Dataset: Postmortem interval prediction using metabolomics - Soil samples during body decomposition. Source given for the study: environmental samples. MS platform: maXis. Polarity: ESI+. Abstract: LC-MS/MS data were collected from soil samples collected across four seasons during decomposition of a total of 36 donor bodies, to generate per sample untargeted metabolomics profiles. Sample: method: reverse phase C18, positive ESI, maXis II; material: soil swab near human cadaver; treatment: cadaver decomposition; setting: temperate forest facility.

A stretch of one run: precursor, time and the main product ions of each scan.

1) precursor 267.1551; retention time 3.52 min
92.0663 -> I=10.91
149.0956 -> I=5.39
165.0931 -> I=5.27
191.1069 -> I=8.33
215.0523 -> I=5.64
226.9901 -> I=6.86
243.0350 -> I=6.37
243.0966 -> I=6.86
249.1499 -> I=12.62
267.1548 -> I=100.00

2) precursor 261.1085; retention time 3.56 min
91.0590 -> I=79.44
111.0765 -> I=76.71
127.1142 -> I=98.63
133.1069 -> I=94.54
137.0929 -> I=86.27
151.1014 -> I=82.17
169.1170 -> I=95.90
183.1312 -> I=65.74
236.1026 -> I=68.48
250.1708 -> I=100.00

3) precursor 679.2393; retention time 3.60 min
337.1039 -> I=48.19
338.1107 -> I=9.48
363.1702 -> I=4.18
365.1307 -> I=100.00
366.1396 -> I=17.50

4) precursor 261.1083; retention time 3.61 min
91.0553 -> I=14.55
101.0565 -> I=11.79
147.0517 -> I=9.76
149.0963 -> I=9.39
168.0975 -> I=12.71
201.1146 -> I=12.52
215.1403 -> I=8.84
243.1624 -> I=17.86
259.2393 -> I=8.47
261.1053 -> I=100.00

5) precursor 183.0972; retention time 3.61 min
89.9393 -> I=26.61
141.0938 -> I=80.71
141.9595 -> I=33.93
155.0164 -> I=36.69
155.0702 -> I=53.21
156.1348 -> I=48.61
159.9409 -> I=36.69
159.9654 -> I=100.00
165.0913 -> I=56.86
170.0481 -> I=58.69

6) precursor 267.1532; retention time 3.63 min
96.0793 -> I=12.57
99.0431 -> I=9.94
123.0711 -> I=8.70
191.0648 -> I=14.90
215.0551 -> I=10.56
232.1766 -> I=8.07
237.2245 -> I=8.70
249.1481 -> I=16.31
251.2206 -> I=8.39
267.1565 -> I=100.00

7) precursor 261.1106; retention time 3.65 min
143.1022 -> I=58.92
175.1082 -> I=100.00
177.0901 -> I=69.86
189.1133 -> I=67.15
198.0674 -> I=49.34
225.1468 -> I=60.28
227.1522 -> I=57.53
243.1601 -> I=41.11
244.1292 -> I=43.85
245.0432 -> I=42.47

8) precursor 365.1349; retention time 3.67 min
105.0288 -> I=1.62
143.1227 -> I=1.62
181.0757 -> I=2.01
251.1707 -> I=2.01
291.1963 -> I=2.04
349.1700 -> I=1.88
349.2057 -> I=2.87
363.1476 -> I=4.13
363.1799 -> I=7.10
365.1341 -> I=100.00

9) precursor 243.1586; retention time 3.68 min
99.0406 -> I=100.00
100.0518 -> I=29.49
107.0823 -> I=49.05
139.1111 -> I=29.13
153.0889 -> I=37.16
181.1275 -> I=37.55
191.1275 -> I=36.01
209.1405 -> I=89.65
210.1545 -> I=38.31
227.1258 -> I=95.80

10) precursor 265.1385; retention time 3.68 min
81.0288 -> I=15.77
105.0351 -> I=25.56
171.0905 -> I=14.20
173.1308 -> I=16.41
183.1094 -> I=20.19
205.0659 -> I=17.35
230.1643 -> I=18.93
246.1692 -> I=17.35
249.1114 -> I=19.87
265.1349 -> I=100.00

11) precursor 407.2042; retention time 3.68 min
97.0104 -> I=12.89
177.0549 -> I=12.48
251.1239 -> I=62.16
262.1316 -> I=13.93
275.1958 -> I=15.38
382.0457 -> I=14.55
405.1173 -> I=20.79
405.1892 -> I=43.04
405.2254 -> I=12.68
407.2005 -> I=100.00

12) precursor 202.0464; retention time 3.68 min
184.1292 -> I=100.00

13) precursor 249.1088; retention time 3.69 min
97.0685 -> I=6.48
97.1042 -> I=4.89
99.9887 -> I=7.04
121.1008 -> I=5.57
163.0518 -> I=1.82
180.0353 -> I=5.34
215.0229 -> I=5.45
231.0977 -> I=5.57
241.0521 -> I=7.16
249.1061 -> I=100.00

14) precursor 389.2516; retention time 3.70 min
115.0763 -> I=6.50
250.0996 -> I=5.23
259.0859 -> I=5.23
304.0809 -> I=10.31
309.1062 -> I=6.20
338.0933 -> I=5.08
355.1274 -> I=6.72
357.1396 -> I=5.38
369.1338 -> I=11.13
389.2474 -> I=100.00

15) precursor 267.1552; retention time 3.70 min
155.1159 -> I=27.54
161.1000 -> I=18.48
170.0971 -> I=18.12
195.1138 -> I=25.00
197.0050 -> I=23.55
248.1658 -> I=25.37
249.1934 -> I=18.12
251.1743 -> I=19.57
263.0506 -> I=25.73
267.1532 -> I=100.00

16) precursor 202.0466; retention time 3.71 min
165.0908 -> I=7.53
202.0455 -> I=100.00

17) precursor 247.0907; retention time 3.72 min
97.0288 -> I=6.75
107.0688 -> I=6.46
115.0810 -> I=8.62
157.1006 -> I=7.04
176.0821 -> I=6.46
187.1481 -> I=10.20
211.0911 -> I=8.04
211.1354 -> I=11.21
229.1834 -> I=7.62
247.0920 -> I=100.00

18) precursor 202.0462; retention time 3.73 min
95.0883 -> I=12.50
109.0926 -> I=15.28
157.0944 -> I=10.42
174.0520 -> I=9.72
177.9959 -> I=15.62
202.0490 -> I=100.00

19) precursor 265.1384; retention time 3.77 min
97.0510 -> I=11.83
155.1099 -> I=10.25
179.1069 -> I=6.36
183.0973 -> I=11.13
229.1185 -> I=9.72
247.2478 -> I=9.36
249.1199 -> I=10.60
249.1707 -> I=9.19
252.1111 -> I=11.49
265.1367 -> I=100.00

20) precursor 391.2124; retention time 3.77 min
179.1064 -> I=10.02
233.0600 -> I=13.16
251.1177 -> I=10.91
277.1931 -> I=9.86
373.2551 -> I=9.27
389.1181 -> I=14.79
389.1701 -> I=11.36
389.1944 -> I=14.36
389.2566 -> I=18.84
391.2106 -> I=100.00

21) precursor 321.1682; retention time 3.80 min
173.0485 -> I=30.36
189.1029 -> I=49.68
203.0686 -> I=53.12
247.1284 -> I=37.26
267.1094 -> I=40.02
283.1615 -> I=33.12
285.1329 -> I=41.40
297.0116 -> I=30.36
319.1446 -> I=100.00
319.2287 -> I=34.50

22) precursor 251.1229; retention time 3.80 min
99.0430 -> I=15.62
109.1214 -> I=5.97
134.0310 -> I=19.03
188.1165 -> I=11.08
190.0776 -> I=11.36
198.0068 -> I=4.83
209.1176 -> I=11.36
232.1307 -> I=12.21
235.1977 -> I=14.21
251.1268 -> I=100.00

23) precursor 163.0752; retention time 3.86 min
105.0321 -> I=100.00
106.0384 -> I=32.74

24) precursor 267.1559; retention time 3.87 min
97.0650 -> I=100.00
125.0870 -> I=42.74
149.0994 -> I=62.74
168.0665 -> I=89.10
183.1054 -> I=60.90
191.0674 -> I=36.37
192.0604 -> I=49.10
247.0737 -> I=45.47
249.1532 -> I=43.63
249.1831 -> I=46.37

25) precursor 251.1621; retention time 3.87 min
106.0406 -> I=9.84
152.0646 -> I=9.68
170.0574 -> I=10.31
172.0937 -> I=5.87
179.1349 -> I=6.51
191.1076 -> I=3.81
195.0867 -> I=3.02
233.0594 -> I=6.67
235.0511 -> I=8.41
251.1627 -> I=100.00

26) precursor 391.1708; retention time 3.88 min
111.0808 -> I=6.09
149.0988 -> I=8.67
217.1422 -> I=8.07
231.1029 -> I=5.63
355.2053 -> I=13.77
373.2286 -> I=10.42
374.2294 -> I=6.93
389.1651 -> I=7.92
389.1901 -> I=9.36
391.1690 -> I=100.00

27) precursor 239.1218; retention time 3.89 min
98.1042 -> I=9.91
139.1165 -> I=9.23
156.0853 -> I=13.06
163.0772 -> I=2.48
164.0824 -> I=29.05
221.1591 -> I=7.43
223.1298 -> I=9.46
239.1187 -> I=100.00

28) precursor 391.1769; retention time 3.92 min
175.0977 -> I=24.51
213.1096 -> I=19.25
231.1232 -> I=28.12
245.1423 -> I=20.00
355.2134 -> I=30.83
373.1513 -> I=13.68
373.2217 -> I=100.00
374.2178 -> I=15.04
389.1600 -> I=14.14
389.1953 -> I=15.04

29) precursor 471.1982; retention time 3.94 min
233.0746 -> I=37.35
234.0798 -> I=11.86
261.1089 -> I=100.00
262.1092 -> I=8.98
309.1239 -> I=4.20

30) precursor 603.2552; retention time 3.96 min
199.1413 -> I=4.86
261.0733 -> I=6.54
261.1115 -> I=16.25
262.1194 -> I=4.86
285.1964 -> I=6.07
337.1097 -> I=6.48
365.1320 -> I=100.00
365.1942 -> I=5.61
365.2300 -> I=6.59
366.1363 -> I=28.91

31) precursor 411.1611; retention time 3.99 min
95.0506 -> I=11.05
139.0327 -> I=10.45
191.1460 -> I=10.45
209.1165 -> I=10.15
223.1427 -> I=11.79
293.2025 -> I=12.54
313.1357 -> I=14.18
409.1429 -> I=10.45
409.1983 -> I=22.84
411.1602 -> I=100.00

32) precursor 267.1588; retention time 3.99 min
86.1039 -> I=92.94
105.0017 -> I=76.04
127.1012 -> I=70.43
167.1091 -> I=76.04
175.0467 -> I=56.34
182.0802 -> I=100.00
207.1417 -> I=81.65
243.0809 -> I=67.59
251.2033 -> I=63.37
263.0596 -> I=70.43

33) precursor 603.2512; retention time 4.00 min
261.1065 -> I=25.71
365.1331 -> I=100.00
366.0978 -> I=9.39
366.1337 -> I=25.49

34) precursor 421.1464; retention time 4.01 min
179.0087 -> I=34.40
209.0639 -> I=35.44
221.1574 -> I=44.43
235.1758 -> I=47.63
245.0917 -> I=37.56
261.0889 -> I=100.00
329.0405 -> I=31.22
367.2490 -> I=40.73
377.1597 -> I=33.86
419.2335 -> I=32.28

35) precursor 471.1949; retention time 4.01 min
233.0740 -> I=28.71
261.1083 -> I=100.00
262.1091 -> I=13.98

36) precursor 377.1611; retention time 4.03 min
105.0352 -> I=34.84
160.9911 -> I=30.42
161.9852 -> I=12.55
163.0703 -> I=13.64
178.9946 -> I=12.34
197.0156 -> I=10.17
215.0242 -> I=34.08
258.1006 -> I=100.00
295.0893 -> I=28.34
313.0906 -> I=42.65

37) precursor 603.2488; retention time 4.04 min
261.1062 -> I=21.53
262.1097 -> I=4.71
365.1339 -> I=100.00
366.1354 -> I=23.34

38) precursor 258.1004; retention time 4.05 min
105.0364 -> I=69.97
117.0905 -> I=22.02
163.0756 -> I=89.89
164.0781 -> I=42.21
179.0010 -> I=53.22
189.0429 -> I=26.83
196.9963 -> I=22.02
215.0246 -> I=68.80
240.1354 -> I=100.00
258.1040 -> I=35.33

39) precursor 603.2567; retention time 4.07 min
261.1109 -> I=25.39
365.1349 -> I=100.00
366.0946 -> I=4.93
366.1367 -> I=27.71

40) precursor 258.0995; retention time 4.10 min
105.0350 -> I=56.69
117.0933 -> I=25.76
163.0747 -> I=100.00
164.0750 -> I=65.33
191.0599 -> I=24.61
197.0121 -> I=39.58
215.0221 -> I=75.49
239.1268 -> I=25.66
240.1335 -> I=57.13
258.1006 -> I=49.54

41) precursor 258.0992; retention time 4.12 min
117.0907 -> I=35.13
163.0737 -> I=89.26
164.0762 -> I=100.00
178.9897 -> I=23.56
197.0130 -> I=56.20
215.0225 -> I=52.69
239.1336 -> I=19.84
240.1254 -> I=54.98
241.1223 -> I=20.25
258.1019 -> I=71.68

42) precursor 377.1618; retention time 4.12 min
160.9922 -> I=12.71
205.0840 -> I=11.21
215.0191 -> I=16.30
258.1018 -> I=100.00
259.1006 -> I=16.30
277.0678 -> I=11.36
295.0811 -> I=17.04
313.0979 -> I=32.13
375.1949 -> I=19.13
377.1633 -> I=14.36

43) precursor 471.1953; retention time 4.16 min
233.0750 -> I=19.91
259.0992 -> I=12.72
261.1070 -> I=100.00
262.1103 -> I=17.09

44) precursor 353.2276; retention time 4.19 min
100.0991 -> I=4.19
147.0749 -> I=4.73
155.0734 -> I=3.72
213.0745 -> I=3.92
238.1533 -> I=4.26
272.1805 -> I=4.60
273.1514 -> I=4.46
337.1248 -> I=3.72
351.2128 -> I=18.24
353.2286 -> I=100.00

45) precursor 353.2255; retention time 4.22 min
94.8807 -> I=36.91
125.1325 -> I=27.47
128.0775 -> I=25.76
161.1323 -> I=27.91
167.0926 -> I=30.91
189.1248 -> I=23.61
263.1690 -> I=25.32
317.1060 -> I=21.46
351.1780 -> I=67.38
351.2154 -> I=100.00

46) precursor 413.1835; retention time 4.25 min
175.1134 -> I=100.00
196.0379 -> I=39.82
203.0897 -> I=51.12
229.0217 -> I=37.55
235.1301 -> I=54.74
261.0954 -> I=42.99
295.1495 -> I=44.80
307.1144 -> I=45.24
393.2219 -> I=52.05
411.2659 -> I=49.32

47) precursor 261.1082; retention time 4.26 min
259.0947 -> I=6.09
261.1076 -> I=100.00

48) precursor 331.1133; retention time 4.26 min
105.0324 -> I=7.60
141.0801 -> I=3.77
147.1105 -> I=3.41
149.0585 -> I=47.29
277.2367 -> I=3.62
285.0590 -> I=3.26
293.2018 -> I=3.93
294.1603 -> I=4.75
294.2102 -> I=4.55
331.1111 -> I=100.00

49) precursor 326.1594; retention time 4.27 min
85.0213 -> I=28.15
149.0559 -> I=100.00
163.0990 -> I=39.33
179.1018 -> I=29.61
195.1030 -> I=35.42
212.1018 -> I=38.84
280.1394 -> I=28.64
288.0424 -> I=35.91
308.1776 -> I=50.49
309.1246 -> I=48.05

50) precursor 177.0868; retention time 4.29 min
176.0993 -> I=7.71
176.2733 -> I=5.87
177.0085 -> I=13.27
177.0858 -> I=100.00

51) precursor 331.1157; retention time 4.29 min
149.0135 -> I=11.77
149.0588 -> I=100.00
177.0559 -> I=14.54
177.0912 -> I=32.98
201.0865 -> I=11.05
201.1592 -> I=11.63
277.2151 -> I=15.84
313.2046 -> I=11.77
314.2624 -> I=11.33
331.1114 -> I=36.77

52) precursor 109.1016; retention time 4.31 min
109.0633 -> I=17.57
109.0997 -> I=100.00

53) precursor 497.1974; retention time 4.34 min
235.1301 -> I=12.06
261.1074 -> I=100.00
262.1095 -> I=7.68
318.2004 -> I=5.76
337.0970 -> I=12.90
377.1559 -> I=11.36
437.1817 -> I=13.90
471.1969 -> I=7.29
495.1719 -> I=6.14
497.1996 -> I=66.99

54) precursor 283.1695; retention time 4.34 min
107.0275 -> I=23.20
107.0487 -> I=100.00
133.0414 -> I=12.06
143.1075 -> I=13.17
147.0631 -> I=10.94
147.0835 -> I=20.96
163.1474 -> I=14.66
174.0839 -> I=12.25
189.1138 -> I=44.90
265.2500 -> I=34.89

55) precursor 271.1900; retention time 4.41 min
95.0860 -> I=17.26
107.0899 -> I=14.32
149.0535 -> I=11.79
181.1096 -> I=7.37
195.0957 -> I=9.05
217.2077 -> I=8.84
229.2128 -> I=29.47
255.1951 -> I=7.58
256.9706 -> I=10.74
271.1862 -> I=100.00

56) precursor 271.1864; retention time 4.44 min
97.0634 -> I=13.40
106.0756 -> I=18.04
109.0761 -> I=14.95
123.1068 -> I=15.21
149.0594 -> I=13.66
177.1625 -> I=16.75
205.1947 -> I=13.15
245.0584 -> I=15.47
255.1518 -> I=13.15
271.1827 -> I=100.00

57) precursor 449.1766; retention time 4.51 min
227.1262 -> I=4.39
241.1408 -> I=3.83
245.1316 -> I=5.74
259.1290 -> I=3.78
259.1651 -> I=5.00
333.0906 -> I=18.12
429.2230 -> I=5.21
447.1510 -> I=3.70
447.2371 -> I=7.90
449.1778 -> I=100.00

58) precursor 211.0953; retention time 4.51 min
95.0885 -> I=15.33
99.0843 -> I=16.27
104.9924 -> I=14.39
105.0314 -> I=62.26
106.0375 -> I=27.12
139.0186 -> I=8.49
147.0085 -> I=11.32
149.0607 -> I=100.00
149.0958 -> I=9.44
150.0670 -> I=9.20

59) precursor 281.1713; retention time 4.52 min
95.0891 -> I=18.79
132.0775 -> I=13.59
165.0533 -> I=14.73
191.1216 -> I=15.89
193.1526 -> I=14.45
209.1903 -> I=14.16
221.2216 -> I=13.87
225.0858 -> I=13.87
263.1426 -> I=13.87
281.1721 -> I=100.00

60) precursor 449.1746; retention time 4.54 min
149.0702 -> I=7.57
229.0595 -> I=11.74
267.1591 -> I=7.79
333.0877 -> I=15.48
334.1172 -> I=7.24
342.1559 -> I=7.46
433.2902 -> I=8.01
447.1645 -> I=7.90
447.2249 -> I=12.62
449.1756 -> I=100.00

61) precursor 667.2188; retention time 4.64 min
337.0608 -> I=14.78
337.1022 -> I=59.03
338.1105 -> I=13.57
351.1835 -> I=7.21
351.2139 -> I=7.21
353.0976 -> I=100.00
353.2030 -> I=7.04
354.0992 -> I=31.27
365.1110 -> I=6.87
510.2177 -> I=6.96

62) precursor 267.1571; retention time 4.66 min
153.0518 -> I=16.27
153.0919 -> I=14.14
184.0709 -> I=10.40
197.2172 -> I=14.93
209.1147 -> I=13.87
223.1899 -> I=16.53
231.1975 -> I=18.93
248.0989 -> I=12.27
251.1941 -> I=14.14
267.1611 -> I=100.00

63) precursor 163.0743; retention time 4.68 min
105.0325 -> I=100.00
122.9786 -> I=7.55
135.0795 -> I=20.76

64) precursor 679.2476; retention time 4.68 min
337.0984 -> I=41.09
338.1076 -> I=9.63
353.0325 -> I=5.98
353.0969 -> I=33.59
363.1755 -> I=4.69
365.1340 -> I=100.00
366.1292 -> I=17.92
367.1203 -> I=7.37

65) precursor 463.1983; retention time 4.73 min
199.0794 -> I=6.72
253.1377 -> I=6.72
256.0632 -> I=6.03
261.1061 -> I=7.61
263.1557 -> I=6.32
283.1456 -> I=6.52
460.1906 -> I=7.01
461.0962 -> I=7.31
461.2548 -> I=8.30
463.1942 -> I=100.00

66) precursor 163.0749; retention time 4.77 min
105.0088 -> I=22.61
105.0269 -> I=100.00
106.0370 -> I=51.28

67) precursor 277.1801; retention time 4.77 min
81.0754 -> I=11.15
163.1122 -> I=8.36
234.1298 -> I=13.24
237.0151 -> I=6.97
258.1175 -> I=3.66
259.0818 -> I=8.89
261.1366 -> I=6.45
275.2025 -> I=8.01
277.1764 -> I=100.00

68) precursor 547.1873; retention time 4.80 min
233.0770 -> I=12.27
327.3078 -> I=5.39
336.9936 -> I=6.14
337.0219 -> I=10.61
337.1026 -> I=100.00
337.2055 -> I=8.12
338.0974 -> I=16.17
369.2208 -> I=5.64
389.1928 -> I=5.22
504.1900 -> I=6.05

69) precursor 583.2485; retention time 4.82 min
269.1347 -> I=12.17
337.1033 -> I=100.00
338.1067 -> I=18.24

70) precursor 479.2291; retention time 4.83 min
93.0727 -> I=5.08
232.9960 -> I=5.20
233.0342 -> I=7.74
233.0783 -> I=100.00
234.0564 -> I=6.95
234.0812 -> I=23.52
269.1350 -> I=29.98
477.2218 -> I=7.20
477.2625 -> I=6.47
477.2955 -> I=6.29

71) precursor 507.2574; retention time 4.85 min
233.0877 -> I=5.04
260.0887 -> I=4.34
261.0564 -> I=4.63
261.1101 -> I=100.00
262.1064 -> I=14.59
263.1068 -> I=4.40
269.1404 -> I=13.89
333.1727 -> I=5.33
505.2354 -> I=4.92
505.3142 -> I=4.69

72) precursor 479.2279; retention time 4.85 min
167.1018 -> I=9.15
217.1409 -> I=9.26
233.0165 -> I=7.95
233.0754 -> I=100.00
234.0793 -> I=8.93
269.1362 -> I=7.62
404.2161 -> I=8.83
443.3109 -> I=7.73
461.2611 -> I=8.28
477.2719 -> I=11.98

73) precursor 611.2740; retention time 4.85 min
272.0912 -> I=10.83
365.1364 -> I=100.00
366.1003 -> I=13.13
366.1357 -> I=25.34
367.1408 -> I=7.90
429.1849 -> I=8.81
549.2411 -> I=11.30
550.1898 -> I=8.36
609.2575 -> I=20.02
609.3158 -> I=10.65

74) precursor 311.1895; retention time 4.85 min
91.0523 -> I=34.69
93.0686 -> I=42.80
191.1466 -> I=36.89
237.1256 -> I=26.56
257.1766 -> I=29.52
275.2029 -> I=100.00
291.1885 -> I=29.15
293.1647 -> I=27.69
293.2084 -> I=89.65
295.2296 -> I=50.20

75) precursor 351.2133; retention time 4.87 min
119.0900 -> I=7.60
121.1014 -> I=8.03
149.0635 -> I=15.77
153.0629 -> I=9.58
196.1035 -> I=13.24
216.9045 -> I=7.46
233.0639 -> I=10.85
257.1124 -> I=10.00
349.1901 -> I=34.64
351.2084 -> I=100.00

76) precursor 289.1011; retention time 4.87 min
113.1016 -> I=16.92
152.1055 -> I=17.42
191.1299 -> I=13.64
220.0149 -> I=12.12
251.1738 -> I=12.37
251.2046 -> I=12.88
262.1905 -> I=14.39
263.2129 -> I=13.13
271.2252 -> I=17.68
289.1053 -> I=100.00

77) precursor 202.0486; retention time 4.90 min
202.0496 -> I=100.00
202.4966 -> I=3.37

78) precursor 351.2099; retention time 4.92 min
91.0508 -> I=9.69
121.0560 -> I=11.16
137.0588 -> I=14.73
221.1095 -> I=14.53
233.1062 -> I=12.00
249.1510 -> I=10.31
279.1117 -> I=13.05
291.2010 -> I=13.48
349.1919 -> I=14.73
351.2149 -> I=100.00

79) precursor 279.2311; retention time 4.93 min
97.1031 -> I=78.57
107.0904 -> I=100.00
127.1102 -> I=94.26
137.0843 -> I=87.13
167.1421 -> I=75.74
181.1357 -> I=72.87
227.0238 -> I=65.74
237.1655 -> I=77.13
250.1422 -> I=82.87
261.2199 -> I=77.13

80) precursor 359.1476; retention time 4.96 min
111.1113 -> I=9.91
163.0745 -> I=100.00
164.0791 -> I=15.49
179.0739 -> I=8.62
225.0999 -> I=10.22
266.1901 -> I=8.15
279.1922 -> I=7.67
328.1443 -> I=7.99
357.0269 -> I=9.11
357.1750 -> I=10.71

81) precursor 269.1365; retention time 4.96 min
171.0518 -> I=8.35
177.1303 -> I=7.97
208.1514 -> I=9.48
233.1961 -> I=9.30
251.1351 -> I=7.97
251.1662 -> I=8.54
251.2030 -> I=20.50
252.2432 -> I=10.25
267.1584 -> I=15.37
269.1341 -> I=100.00

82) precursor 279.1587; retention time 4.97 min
93.0704 -> I=7.64
125.0997 -> I=11.99
137.1418 -> I=8.04
149.0209 -> I=6.98
181.1259 -> I=8.44
192.0876 -> I=8.17
259.2001 -> I=13.05
261.1985 -> I=8.96
263.2565 -> I=8.44
279.1556 -> I=100.00

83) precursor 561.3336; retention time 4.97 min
227.1230 -> I=100.00
261.1077 -> I=35.50
355.2075 -> I=38.55
373.2296 -> I=52.29
388.2105 -> I=47.71
401.2192 -> I=37.40
415.2281 -> I=41.60
469.4561 -> I=35.50
559.3090 -> I=39.31
561.3262 -> I=95.02

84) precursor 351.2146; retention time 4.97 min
163.1090 -> I=13.21
203.1140 -> I=11.26
250.1449 -> I=10.88
263.1984 -> I=10.29
291.1916 -> I=15.34
304.0175 -> I=10.88
348.1718 -> I=10.49
348.9775 -> I=13.01
349.2017 -> I=40.77
351.2140 -> I=100.00

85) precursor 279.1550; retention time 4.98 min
109.1010 -> I=15.66
111.1146 -> I=9.79
126.9852 -> I=9.46
177.1144 -> I=11.58
179.0888 -> I=9.46
179.1479 -> I=10.60
182.1318 -> I=10.11
237.1170 -> I=13.05
277.1802 -> I=8.81
279.1540 -> I=100.00

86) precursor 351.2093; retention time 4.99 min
95.0500 -> I=21.00
123.0801 -> I=18.24
149.0667 -> I=29.57
179.1021 -> I=16.58
241.0719 -> I=13.26
277.1700 -> I=12.71
331.2206 -> I=14.37
333.1989 -> I=21.00
349.2010 -> I=29.27
351.2086 -> I=100.00

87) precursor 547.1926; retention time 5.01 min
233.0824 -> I=20.67
261.1063 -> I=7.76
307.0844 -> I=21.50
308.1000 -> I=7.17
334.1552 -> I=5.82
335.1553 -> I=5.30
337.1054 -> I=100.00
338.1071 -> I=31.71
529.2894 -> I=5.52
529.3298 -> I=7.54

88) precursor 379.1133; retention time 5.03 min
137.0253 -> I=9.04
190.1195 -> I=5.84
215.1276 -> I=6.95
289.1638 -> I=7.06
331.1853 -> I=7.17
356.2069 -> I=7.06
359.1844 -> I=7.39
362.1981 -> I=6.40
377.2143 -> I=7.71
379.1096 -> I=100.00

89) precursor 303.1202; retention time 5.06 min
105.0351 -> I=21.45
138.0956 -> I=16.31
163.0670 -> I=16.92
169.0816 -> I=17.22
183.1010 -> I=15.41
221.1331 -> I=15.41
222.1587 -> I=16.92
267.9400 -> I=14.81
282.0794 -> I=13.60
303.1166 -> I=100.00

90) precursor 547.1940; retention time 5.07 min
233.0803 -> I=18.09
245.1021 -> I=5.29
277.1268 -> I=5.10
337.1026 -> I=100.00
337.2374 -> I=5.22
338.1127 -> I=17.77
387.2340 -> I=6.56
545.2429 -> I=7.26
545.2729 -> I=5.73
545.3423 -> I=6.62

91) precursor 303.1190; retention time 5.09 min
121.0475 -> I=6.20
123.0491 -> I=5.48
145.0948 -> I=9.06
179.1392 -> I=6.92
203.1381 -> I=5.84
223.1584 -> I=5.96
250.2197 -> I=5.84
301.0813 -> I=7.87
301.1518 -> I=8.82
303.1202 -> I=100.00

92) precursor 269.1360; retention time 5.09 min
108.0854 -> I=24.82
205.1774 -> I=23.71
211.2093 -> I=22.60
214.1023 -> I=18.15
245.0416 -> I=20.00
247.1924 -> I=20.37
251.2098 -> I=36.30
267.1298 -> I=54.44
267.1656 -> I=63.33
269.1364 -> I=100.00

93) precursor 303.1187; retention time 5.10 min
283.0346 -> I=21.33
283.0981 -> I=3.90
283.2124 -> I=4.36
284.0678 -> I=6.88
285.2131 -> I=11.69
286.1122 -> I=7.80
303.1173 -> I=100.00

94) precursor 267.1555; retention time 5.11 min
111.0820 -> I=50.58
137.0967 -> I=100.00
143.1086 -> I=86.21
207.0777 -> I=59.73
227.2026 -> I=52.87
261.0854 -> I=52.87

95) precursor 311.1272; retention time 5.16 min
95.0855 -> I=22.33
142.9366 -> I=24.02
193.1449 -> I=19.67
265.2029 -> I=18.69
292.1950 -> I=18.69
293.1677 -> I=17.96
293.2036 -> I=20.39
295.2234 -> I=69.92
309.1409 -> I=20.87
311.1269 -> I=100.00

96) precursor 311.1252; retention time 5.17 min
162.0631 -> I=13.46
209.1470 -> I=14.81
257.1759 -> I=11.73
263.1563 -> I=11.73
275.1985 -> I=18.65
277.2117 -> I=16.15
291.1876 -> I=15.58
293.2158 -> I=15.77
295.2336 -> I=53.47
311.1269 -> I=100.00

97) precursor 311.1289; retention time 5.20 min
163.1010 -> I=10.29
185.0945 -> I=10.29
199.0725 -> I=10.60
247.2072 -> I=12.74
277.2175 -> I=33.96
291.1967 -> I=10.44
295.2231 -> I=75.59
295.2616 -> I=13.06
309.1591 -> I=12.13
311.1282 -> I=100.00

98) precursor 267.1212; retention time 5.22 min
97.0896 -> I=12.41
168.9514 -> I=12.16
217.0796 -> I=17.87
220.1769 -> I=13.40
247.2095 -> I=13.15
249.1267 -> I=10.17
261.0550 -> I=13.65
265.1479 -> I=10.42
265.1772 -> I=12.90
267.1215 -> I=100.00

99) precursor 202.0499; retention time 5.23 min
105.0349 -> I=86.65
109.1001 -> I=53.31
150.0067 -> I=100.00
197.0172 -> I=73.30

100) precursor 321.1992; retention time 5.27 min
91.0489 -> I=8.42
95.0841 -> I=6.99
195.0666 -> I=7.89
221.0675 -> I=7.17
248.1878 -> I=9.68
265.1206 -> I=8.07
273.1356 -> I=12.00
303.2019 -> I=11.29
319.1488 -> I=10.75
321.1995 -> I=100.00

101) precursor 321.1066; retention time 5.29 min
112.0441 -> I=7.88
161.0960 -> I=6.54
211.1098 -> I=7.61
233.1953 -> I=5.87
264.2714 -> I=5.21
277.0469 -> I=5.87
279.1647 -> I=7.21
303.1597 -> I=5.47
319.2847 -> I=8.95
321.1100 -> I=100.00

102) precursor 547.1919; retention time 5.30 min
233.0756 -> I=13.38
335.2095 -> I=6.54
337.1046 -> I=100.00
338.1111 -> I=16.61
545.2866 -> I=7.14
545.3466 -> I=6.19

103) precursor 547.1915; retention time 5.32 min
233.0778 -> I=25.88
234.0787 -> I=5.57
261.1083 -> I=7.53
335.2216 -> I=9.81
337.0316 -> I=5.70
337.1062 -> I=100.00
338.1018 -> I=20.45
339.1206 -> I=6.65
545.3121 -> I=5.82
545.3466 -> I=6.77

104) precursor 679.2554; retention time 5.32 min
335.1997 -> I=5.94
337.1051 -> I=48.14
338.1113 -> I=12.08
363.1191 -> I=12.19
365.1342 -> I=100.00
365.2213 -> I=6.04
366.1419 -> I=22.68
367.1197 -> I=6.07

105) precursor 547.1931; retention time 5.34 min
99.0875 -> I=4.46
161.0616 -> I=4.64
233.0750 -> I=18.36
335.1848 -> I=7.59
336.9953 -> I=6.02
337.1028 -> I=100.00
338.0779 -> I=6.38
338.1040 -> I=12.94
545.1323 -> I=5.24
545.3032 -> I=13.43

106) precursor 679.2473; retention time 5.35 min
337.1019 -> I=42.02
338.0995 -> I=8.33
363.1140 -> I=4.90
365.1342 -> I=100.00
365.1949 -> I=5.06
366.1391 -> I=17.66

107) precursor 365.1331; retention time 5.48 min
105.0680 -> I=4.56
199.1290 -> I=4.83
209.1142 -> I=5.29
215.1438 -> I=6.20
249.1017 -> I=4.92
312.2100 -> I=4.83
349.2284 -> I=4.83
363.1205 -> I=17.50
363.1833 -> I=6.29
365.1310 -> I=100.00

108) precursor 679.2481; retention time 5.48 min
337.1031 -> I=56.30
338.1060 -> I=13.16
363.1148 -> I=5.44
365.0757 -> I=6.90
365.1309 -> I=100.00
366.1337 -> I=26.20

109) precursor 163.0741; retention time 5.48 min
105.0330 -> I=18.58
163.0741 -> I=100.00

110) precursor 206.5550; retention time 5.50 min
105.0302 -> I=100.00
160.9907 -> I=10.13
165.1099 -> I=16.78
165.9963 -> I=12.35
179.0061 -> I=8.39
188.2003 -> I=7.65
196.8859 -> I=8.39
197.0058 -> I=38.77
205.0421 -> I=17.53

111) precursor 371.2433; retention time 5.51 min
97.0936 -> I=3.72
125.0696 -> I=3.55
125.0946 -> I=10.33
128.1138 -> I=3.67
189.1128 -> I=7.33
195.0839 -> I=4.39
227.1242 -> I=9.61
265.1129 -> I=3.61
369.2082 -> I=3.39
371.2442 -> I=100.00

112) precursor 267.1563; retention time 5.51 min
135.1621 -> I=34.53
169.1311 -> I=21.81
178.1177 -> I=32.73
179.0450 -> I=23.63
209.1106 -> I=85.42
249.1412 -> I=100.00
249.2076 -> I=29.09

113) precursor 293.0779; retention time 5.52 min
108.0858 -> I=6.00
149.0608 -> I=11.18
150.0638 -> I=4.80
151.0977 -> I=4.35
191.1460 -> I=4.50
226.1329 -> I=4.95
257.1675 -> I=4.05
277.1878 -> I=6.60
291.1540 -> I=8.55
293.0770 -> I=100.00

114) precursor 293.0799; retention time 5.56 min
139.0710 -> I=16.25
149.0541 -> I=19.69
149.0695 -> I=18.13
150.0464 -> I=26.56
177.1577 -> I=16.56
179.1429 -> I=15.62
190.9630 -> I=17.81
275.1996 -> I=15.00
285.0609 -> I=40.94
293.0804 -> I=100.00

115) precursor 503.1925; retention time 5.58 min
105.0379 -> I=5.27
149.0586 -> I=100.00
150.0628 -> I=5.42
193.0198 -> I=7.59
193.0828 -> I=33.64
293.1039 -> I=41.48
294.0867 -> I=6.03
337.1252 -> I=25.42
338.1269 -> I=7.33
501.2846 -> I=7.18

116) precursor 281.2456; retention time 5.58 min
111.1152 -> I=64.12
125.1335 -> I=100.00
135.1164 -> I=69.47
155.1095 -> I=59.55
155.1462 -> I=98.44
157.0958 -> I=59.55
182.1139 -> I=69.47
253.2556 -> I=54.96
263.2066 -> I=64.85
263.2384 -> I=99.22

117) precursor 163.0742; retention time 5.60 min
105.0199 -> I=9.00
105.0343 -> I=32.91
121.0531 -> I=7.20
135.9325 -> I=4.63
163.0725 -> I=100.00

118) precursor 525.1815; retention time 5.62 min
157.0875 -> I=31.39
253.1265 -> I=31.77
261.1002 -> I=28.67
294.2081 -> I=24.41
305.0894 -> I=100.00
353.1745 -> I=24.04
362.9445 -> I=25.96
391.2313 -> I=24.81
409.1332 -> I=39.90
523.3234 -> I=50.76
